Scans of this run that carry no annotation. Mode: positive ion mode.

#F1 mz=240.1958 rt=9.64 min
# top, > 50 %
240.1960, 142.0865
# high, 15–50 %
167.1070
# mid, 4–15 %
123.1168, 81.0701

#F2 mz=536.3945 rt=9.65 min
# top, > 50 %
536.3948, 500.3746, 518.3865
# high, 15–50 %
482.3654
# mid, 4–15 %
156.1017, 98.0964, 95.0857, 242.1900, 96.0803, 109.1018, 85.0221, 93.1235, 196.1308

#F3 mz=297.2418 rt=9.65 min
# top, > 50 %
279.2313, 95.0856, 135.1170, 81.0700, 109.1017
# high, 15–50 %
121.1011, 297.2413, 119.0856, 261.2217, 83.0857, 107.0857, 93.0702
# mid, 4–15 %
123.1172, 191.1793, 147.1168, 149.1328, 97.1011, 133.1017, 79.0546, 161.1335, 223.1122, 163.1481

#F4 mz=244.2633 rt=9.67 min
# top, > 50 %
226.2533
# high, 15–50 %
244.2634
# mid, 4–15 %
83.0856, 97.1013

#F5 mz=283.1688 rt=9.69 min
# top, > 50 %
283.1689
# high, 15–50 %
186.1038
# mid, 4–15 %
119.0857, 185.0962, 199.1120, 171.1170, 241.1594, 237.1276, 171.0804, 213.1279, 143.0856, 187.1113, 133.1011, 95.0857, 157.1015, 149.0965, 159.0805, 163.0757, 227.1061, 255.1740, 135.0803, 97.0647

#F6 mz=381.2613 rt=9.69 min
# top, > 50 %
381.2614
# high, 15–50 %
171.0629
# mid, 4–15 %
145.0428, 173.0786, 129.0477
# low, ≤ 4 %
363.3179, 365.2986

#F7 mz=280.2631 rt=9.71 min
# top, > 50 %
280.2649
# mid, 4–15 %
95.0855, 262.1162, 81.0699, 83.0857, 93.0699, 172.1751, 91.0539, 77.0235

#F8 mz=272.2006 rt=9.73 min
# top, > 50 %
272.2008
# high, 15–50 %
214.1591, 174.1279
# mid, 4–15 %
199.1356, 215.1677
# low, ≤ 4 %
172.1112

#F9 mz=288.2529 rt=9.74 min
# top, > 50 %
106.0864, 88.0758
# high, 15–50 %
227.2009
# mid, 4–15 %
288.2495
# low, ≤ 4 %
270.2430

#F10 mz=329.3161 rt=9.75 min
# top, > 50 %
268.2635
# mid, 4–15 %
329.3162

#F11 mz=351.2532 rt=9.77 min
# top, > 50 %
259.2059, 161.1328, 351.2534, 241.1953, 175.1483
# high, 15–50 %
121.1015, 133.1013, 119.0856, 93.0700, 81.0702, 159.1170, 105.0700, 147.1172, 95.0854, 135.1171, 107.0856, 109.1015, 171.1166, 173.1332, 157.1013, 199.1480, 185.1324

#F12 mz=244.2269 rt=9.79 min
# top, > 50 %
227.2009, 244.2276
# high, 15–50 %
95.0856, 226.2172, 109.1012, 85.1011, 226.2536
# mid, 4–15 %
81.0701, 83.0858, 183.1745, 97.1013
# low, ≤ 4 %
123.1171

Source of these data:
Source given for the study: environmental samples
Mass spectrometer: Q Exactive
Method: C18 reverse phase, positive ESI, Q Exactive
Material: seawater dissolved organic matter
Extract: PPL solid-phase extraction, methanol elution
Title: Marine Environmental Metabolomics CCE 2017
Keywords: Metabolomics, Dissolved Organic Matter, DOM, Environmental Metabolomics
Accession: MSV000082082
